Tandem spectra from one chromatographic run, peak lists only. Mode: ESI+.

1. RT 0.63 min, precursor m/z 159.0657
strong (>30%): 85.0287 97.0287 97.0650 99.0443 159.0656
medium (5-30%): 81.0338 83.0494 95.0493 100.0755 109.0285 111.0441 113.0599 114.0552 117.0549 117.9909 127.0394 136.0013 141.0547

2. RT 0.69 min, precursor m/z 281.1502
strong (>30%): 281.1501
medium (5-30%): 245.1291 263.1395

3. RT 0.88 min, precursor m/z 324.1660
strong (>30%): 87.0443 130.0864 146.0815 292.1391
medium (5-30%): 83.0493 84.0447 85.0287 98.0602 99.0443 110.0603 112.0755 116.0708 121.0285 160.0974 274.1288 292.1077 306.1543
weak (<5%): 144.0656

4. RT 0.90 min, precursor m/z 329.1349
strong (>30%): 329.1348
medium (5-30%): 283.0921 283.1287
weak (<5%): 75.0442 95.0491 98.9840 100.0759 197.0916 225.1250 239.1034 252.1094 265.0821 268.1058 270.1201 311.0889 311.1241 311.1649 314.1101

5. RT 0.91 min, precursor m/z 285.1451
strong (>30%): 285.1448
medium (5-30%): 197.0924 224.1159 225.1241 239.1030 239.1393 252.1109 270.1215
weak (<5%): 97.0285 128.0707 138.0553 178.0868 195.1139 226.1321 241.1912 249.1232 253.1181 267.1354

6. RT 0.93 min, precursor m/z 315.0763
strong (>30%): 97.0286
medium (5-30%): 137.0461
weak (<5%): 179.0376

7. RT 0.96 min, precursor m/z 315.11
strong (>30%): 97.0286
medium (5-30%): 137.0461
weak (<5%): 179.0377

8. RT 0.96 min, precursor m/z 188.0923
strong (>30%): 84.0447 111.0443 126.0552 128.0708 170.0816
medium (5-30%): 82.0655 83.0494 85.0287 86.0603 98.0604 100.0758 110.0603 114.0552 129.0548 142.0866 146.0815 152.0710 188.0921

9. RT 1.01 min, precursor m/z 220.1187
strong (>30%): 111.0443 126.0552 128.0708 170.0816
medium (5-30%): 82.0653 83.0494 84.0447 85.0287 86.0602 110.0603 113.0599 114.0550 129.0548 142.0865 146.0812 152.0708 188.0920 202.1070

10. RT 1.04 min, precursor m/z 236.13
strong (>30%): 159.0656 236.1283
medium (5-30%): 218.1182
weak (<5%): 117.0547 126.0553 204.0872

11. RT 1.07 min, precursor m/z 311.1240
strong (>30%): 293.1135 311.1244
medium (5-30%): 75.0446 231.1133 247.1092 265.1187 275.1030
weak (<5%): 85.0286 203.1185 206.0816 229.0987 248.0927 249.1241 257.0926 265.1488 276.0876 293.1493 294.0977

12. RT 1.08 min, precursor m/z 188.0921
strong (>30%): 83.0494 84.0447 111.0443 126.0552 128.0708 170.0815 188.0920
medium (5-30%): 82.0654 85.0287 86.0602 96.0446 98.0603 110.0602 114.0551 129.0548 142.0866 146.0815 152.0709

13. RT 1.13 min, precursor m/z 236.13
strong (>30%): 159.0655 236.1284
medium (5-30%): 218.1181
weak (<5%): 117.0547 176.1068 200.1067 204.0868

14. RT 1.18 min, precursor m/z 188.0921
strong (>30%): 84.0447 111.0443 126.0552 128.0709 146.0814 170.0815 188.0921
medium (5-30%): 82.0654 83.0495 85.0286 86.0602 96.0446 110.0604 114.0553 129.0548 142.0864 152.0710 156.0658

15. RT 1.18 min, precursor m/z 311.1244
strong (>30%): 293.1138 311.1241
medium (5-30%): 247.1072 265.1185 275.1033 294.0984
weak (<5%): 75.0443 86.0966 95.0492 107.0861 133.1016 163.0757 204.1032 232.0979 275.1340 276.0848 293.0778 293.1509

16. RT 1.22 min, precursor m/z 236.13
strong (>30%): 159.0656 236.1286
medium (5-30%): 218.1182
weak (<5%): 117.0547 176.1071 218.0827

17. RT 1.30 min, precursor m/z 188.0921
strong (>30%): 84.0446 126.0552 128.0708 146.0815
medium (5-30%): 83.0494 86.0603 96.0446 97.0288 100.0758 110.0601 111.0442 114.0552 129.0549 142.0865 152.0710 156.0658 170.0814 188.0919

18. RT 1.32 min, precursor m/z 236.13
strong (>30%): 159.0655 236.1283
medium (5-30%): 218.1178
weak (<5%): 117.0551

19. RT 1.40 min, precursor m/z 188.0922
strong (>30%): 114.0552 128.0708 146.0814 156.0658
medium (5-30%): 84.0446 86.0603 96.0445 111.0442 126.0553 129.0550 142.0865 170.0816 188.0919
weak (<5%): 82.0291 83.0494 98.0601 110.0600 142.0500

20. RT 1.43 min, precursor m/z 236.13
strong (>30%): 159.0655 236.1285
medium (5-30%): 218.1182
weak (<5%): 88.0759 132.1022 146.0815 176.1075 218.0817

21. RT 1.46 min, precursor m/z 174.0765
strong (>30%): 100.0395 128.0708 132.0658 142.0502
medium (5-30%): 86.0603 88.0759 96.0446 114.0552 156.0658 174.0764
weak (<5%): 82.0290

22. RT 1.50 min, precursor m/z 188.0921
strong (>30%): 114.0552 128.0708 146.0815 156.0658
medium (5-30%): 84.0447 86.0603 96.0446 111.0443 126.0552 142.0867 170.0814 188.0923
weak (<5%): 82.0289 83.0495 98.0604 110.0602 129.0550 142.0502

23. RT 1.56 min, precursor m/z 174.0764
strong (>30%): 128.0708 132.0657
medium (5-30%): 86.0602 88.0759 96.0445 100.0394 114.0552 142.0501 156.0658 174.0767
weak (<5%): 82.0290 98.0602

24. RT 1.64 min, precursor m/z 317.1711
strong (>30%): 317.1725
medium (5-30%): 186.1003 197.0926 199.1079 226.1317 258.1580 270.1213
weak (<5%): 137.0713 200.1161 225.1256 227.1408 228.1468 239.1036 241.1546 243.0980 252.1111 259.1301 302.1474

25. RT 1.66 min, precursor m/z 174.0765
strong (>30%): 128.0708 132.0658
medium (5-30%): 86.0603 88.0759 96.0446 100.0395 114.0552 142.0502 156.0658 174.0764
weak (<5%): 98.0602

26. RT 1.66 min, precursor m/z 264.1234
strong (>30%): 264.1237
medium (5-30%): 246.1125
weak (<5%): 84.0445 111.0443 126.0550 138.0552 160.1121 170.0815 178.0869 200.1079 202.1227 204.1026 218.1176 220.1336 228.1029 236.1294 246.1493 247.1084

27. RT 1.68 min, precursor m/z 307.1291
strong (>30%): 307.1296
medium (5-30%): 289.1180
weak (<5%): 83.0493 85.0287 95.0491 107.0860 163.0758 173.0961 201.0905 243.0839 245.1288 261.1215 263.1023 263.1406 271.1077 279.1330 289.0821 289.1536

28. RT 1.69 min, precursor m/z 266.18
strong (>30%): 248.0916
medium (5-30%): 138.1275 164.1430 174.0921 176.1066 188.0562 188.0709 202.0865 202.1230 204.1020 206.1169 220.0974 220.1325 230.0806 248.1303 248.1646
weak (<5%): 160.0750 230.1181

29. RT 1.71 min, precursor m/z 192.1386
strong (>30%): 192.1386
medium (5-30%): 119.0494
weak (<5%): 105.0481 105.0698 128.0192 133.0650 146.0603 146.0963 150.0917 164.1075 174.0917 174.1275 177.1151

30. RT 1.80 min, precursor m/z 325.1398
strong (>30%): 307.1290 325.1404
medium (5-30%): 168.0658 237.0875 261.1233 262.1083 279.1337 289.1180 307.0917 308.1150
weak (<5%): 124.0756 140.0709 145.1017 263.1403 265.1190 279.0980 280.1178 290.1036

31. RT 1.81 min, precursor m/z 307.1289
strong (>30%): 307.1296
medium (5-30%): 245.1291 289.1187
weak (<5%): 85.0651 95.0494 105.0700 107.0857 109.0655 111.0441 133.1015 135.0810 201.0904 201.1274 261.1238 263.1393 271.1079 289.0828 289.1541

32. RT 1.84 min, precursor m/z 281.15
strong (>30%): 281.1499
medium (5-30%): 245.1292 263.1387
weak (<5%): 109.0648 119.0852 123.0794 133.1013 161.0958 219.1131 219.1495 221.1299 235.1108 235.1447 236.0913 237.1227 263.1027 264.0858 264.1238

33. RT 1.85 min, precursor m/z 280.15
strong (>30%): 134.0968 182.1174 234.1487 262.1065 262.1448
medium (5-30%): 174.0918 178.0870 192.1023 194.0816 216.1034 216.1401 218.1180 220.1341 234.1135 262.0693 262.1805

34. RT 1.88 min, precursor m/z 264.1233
strong (>30%): 264.1237
medium (5-30%): 246.1124
weak (<5%): 113.0600 126.0553 142.0863 160.1128 182.0817 190.0869 200.1080 202.1233 204.1021 214.1080 218.1178 220.1320 228.1023 236.1294 246.1504 247.1084

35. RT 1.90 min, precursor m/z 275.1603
strong (>30%): 139.0868 181.0976
medium (5-30%): 154.0866 163.0870 183.1131 201.1243 215.1397 233.1500
weak (<5%): 112.0762 140.0711 225.1245 257.1509

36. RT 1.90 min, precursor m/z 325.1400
strong (>30%): 307.1292 325.1407
medium (5-30%): 140.0707 168.0654 237.0882 261.1219 279.1347 289.1182 307.0916 308.1147
weak (<5%): 244.0971 247.1080 262.1079 263.1390 265.1179 279.0976 289.0821 290.1040

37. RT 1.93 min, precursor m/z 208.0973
strong (>30%): 190.0864 208.0970
medium (5-30%): 84.9600 99.0442 103.0545 107.0495 111.0442 131.0494 149.0599 162.0914 190.1223
weak (<5%): 127.0394 143.9969 148.0756 159.0653 164.0708 180.1021 193.0961

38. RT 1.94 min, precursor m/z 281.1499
strong (>30%): 281.1500
medium (5-30%): 245.1291 263.1389
weak (<5%): 105.0698 122.0715 123.0794 136.0754 175.0754 219.1149 219.1491 221.1302 235.1069 235.1449 236.0924 237.1233 263.1031 264.0864 264.1246

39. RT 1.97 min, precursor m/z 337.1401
strong (>30%): 319.1296 337.1405
medium (5-30%): 291.1345 301.1170 319.0909 319.1665
weak (<5%): 95.0495 99.0442 125.0601 131.0861 147.0807 201.0920 275.1393 277.1183 287.1015 291.0961 293.1509 320.1160

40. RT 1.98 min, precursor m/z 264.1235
strong (>30%): 264.1239
medium (5-30%): 246.1124
weak (<5%): 111.0443 113.0600 126.0554 140.0711 155.0707 160.1124 182.0817 190.0863 202.1234 204.1013 214.1079 218.1178 220.1319 222.1117 228.1027 246.1512

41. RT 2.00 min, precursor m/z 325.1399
strong (>30%): 307.1284 325.1404
medium (5-30%): 261.1228 262.1076 279.1344 289.1183 290.1030 307.0918 308.1112
weak (<5%): 145.1013 173.0968 218.1185 263.1400 265.1186 279.0967 280.1191 289.0824 293.1123

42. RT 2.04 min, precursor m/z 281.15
strong (>30%): 281.1499
medium (5-30%): 245.1291 263.1392
weak (<5%): 123.0794 207.1127 219.1143 219.1494 221.1315 235.1103 235.1465 263.1037 264.0873 264.1239

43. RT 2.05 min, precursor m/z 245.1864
strong (>30%): 100.1123 245.1872
medium (5-30%): 83.0858 117.1389 142.0501 209.1654 227.1758
weak (<5%): 99.0443 111.0444 210.1489

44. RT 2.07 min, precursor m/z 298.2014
strong (>30%): 186.1129 280.1905 298.2017
medium (5-30%): 80.0498 83.0860 88.0395 95.0856 126.0553 137.0963 164.1074 168.1023 239.1395 252.1219 280.0813 280.1180
weak (<5%): 121.1016 262.1068 264.1233

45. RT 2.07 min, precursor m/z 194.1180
strong (>30%): 176.1073 194.1180
medium (5-30%): 135.0443 147.1171 148.1123 176.0712
weak (<5%): 105.0699 107.0490 120.0807 134.0966 136.0755 145.0500 148.0757 159.1170 162.0552 162.0916 166.0865 176.1422

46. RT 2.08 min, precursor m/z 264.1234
strong (>30%): 264.1238
medium (5-30%): 218.1180 246.1127
weak (<5%): 112.0760 126.0550 137.0477 140.0710 150.1280 155.0705 160.1125 190.0870 200.1076 204.1013 214.1075 220.1336 222.1124 228.1026 246.1501

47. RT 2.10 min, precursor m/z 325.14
strong (>30%): 307.1296 325.1407
medium (5-30%): 262.1080 279.1346 289.1183 290.1027 307.0927 307.1666 308.1109
weak (<5%): 81.0338 110.0603 124.0758 159.0809 173.0965 235.1081 261.1220 263.1400 265.1212

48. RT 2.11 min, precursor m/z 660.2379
strong (>30%): 84.0446 130.0502 144.0658 147.0771 150.0554 168.0660 182.0817 196.0608 213.0880 241.0826 255.0973 259.0924
medium (5-30%): 102.0551 122.0601 195.0774 342.1296 614.2286 642.2253

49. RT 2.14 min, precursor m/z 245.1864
strong (>30%): 100.1123 245.1871
medium (5-30%): 100.0759 117.1388 209.1654 227.1758
weak (<5%): 83.0858 101.0600 111.0443 114.0915 228.1592

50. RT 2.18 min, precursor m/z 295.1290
strong (>30%): 277.1183 295.1294
medium (5-30%): 233.1290 249.1235 259.1081 277.1543 278.1027
weak (<5%): 133.1015 140.0706 161.0962 188.1071 189.0917 231.1172 232.0963 235.1078 250.1083 251.1386 263.1025

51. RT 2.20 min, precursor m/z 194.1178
strong (>30%): 176.1072 194.1180
medium (5-30%): 135.0442 148.1122
weak (<5%): 80.0497 107.0491 134.0966 136.0760 148.0752 162.0916 166.0860 176.0716 176.1419

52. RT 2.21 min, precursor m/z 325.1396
strong (>30%): 307.1286 325.1402
medium (5-30%): 81.0338 163.0425 261.1217 262.1077 279.1338 289.1176 307.0914 308.1131
weak (<5%): 124.0759 145.1014 173.0966 247.1078 263.1397 275.1033 279.0963 293.1129

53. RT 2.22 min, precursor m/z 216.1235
strong (>30%): 98.0601 216.1232
medium (5-30%): 113.0598 124.0759 125.0599 140.0708 142.0865 154.1230 156.1021 166.0867 184.0969
weak (<5%): 83.0493 85.0650 112.0757 129.0547 172.0979 198.0757 198.1121

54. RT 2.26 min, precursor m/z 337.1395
strong (>30%): 319.1286 337.1399
medium (5-30%): 301.1180
weak (<5%): 205.0976 246.0980 247.1080 259.1063 273.1223 274.1076 275.1390 277.1179 287.1031 291.1336 293.1497 305.1130 319.0909 319.1649 320.1144

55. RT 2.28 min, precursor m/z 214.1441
strong (>30%): 214.1439
medium (5-30%): 119.0857 133.1013 136.1123 141.0006 142.0866 154.1229 158.0274 178.1230 196.1334
weak (<5%): 88.0395 91.0544 93.0699 95.0857 105.0698 154.0866 168.1380 196.0617

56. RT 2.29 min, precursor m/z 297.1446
strong (>30%): 279.1341 297.1451
medium (5-30%): 124.0760 235.1450 251.1400 261.1242 279.0979 280.1193
weak (<5%): 119.0856 151.0870 188.1081 216.1024 223.1093 233.1287 234.1123 235.1097 251.1029 262.1074

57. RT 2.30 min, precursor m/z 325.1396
strong (>30%): 307.1291 325.1406
medium (5-30%): 81.0338 124.0760 163.0424 261.1221 262.1070 275.1033 279.1352 289.1173 290.1033 307.0915 307.1683 308.1149
weak (<5%): 218.1184 247.1079 265.1198 293.1129

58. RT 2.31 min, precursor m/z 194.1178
strong (>30%): 176.1073 194.1179
medium (5-30%): 135.0443 148.1123 166.0865 176.1427
weak (<5%): 80.0496 124.0399 124.0510 134.0964 136.0760 137.0836 148.0761 162.0916 176.0720

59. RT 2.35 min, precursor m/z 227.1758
strong (>30%): 227.1758
medium (5-30%): 96.0809 114.0915 209.1652
weak (<5%): 79.0545 97.0648 100.1122 113.1075 115.0756

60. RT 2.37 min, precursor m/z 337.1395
strong (>30%): 319.1287 337.1399
medium (5-30%): 291.1335 301.1181
weak (<5%): 228.0896 241.0970 246.0980 247.1081 259.1057 273.1222 274.1073 275.1396 277.1185 293.1493 309.1442 319.0918 319.1660 320.1161

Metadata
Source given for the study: environmental samples
MS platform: Q Exactive
Preparation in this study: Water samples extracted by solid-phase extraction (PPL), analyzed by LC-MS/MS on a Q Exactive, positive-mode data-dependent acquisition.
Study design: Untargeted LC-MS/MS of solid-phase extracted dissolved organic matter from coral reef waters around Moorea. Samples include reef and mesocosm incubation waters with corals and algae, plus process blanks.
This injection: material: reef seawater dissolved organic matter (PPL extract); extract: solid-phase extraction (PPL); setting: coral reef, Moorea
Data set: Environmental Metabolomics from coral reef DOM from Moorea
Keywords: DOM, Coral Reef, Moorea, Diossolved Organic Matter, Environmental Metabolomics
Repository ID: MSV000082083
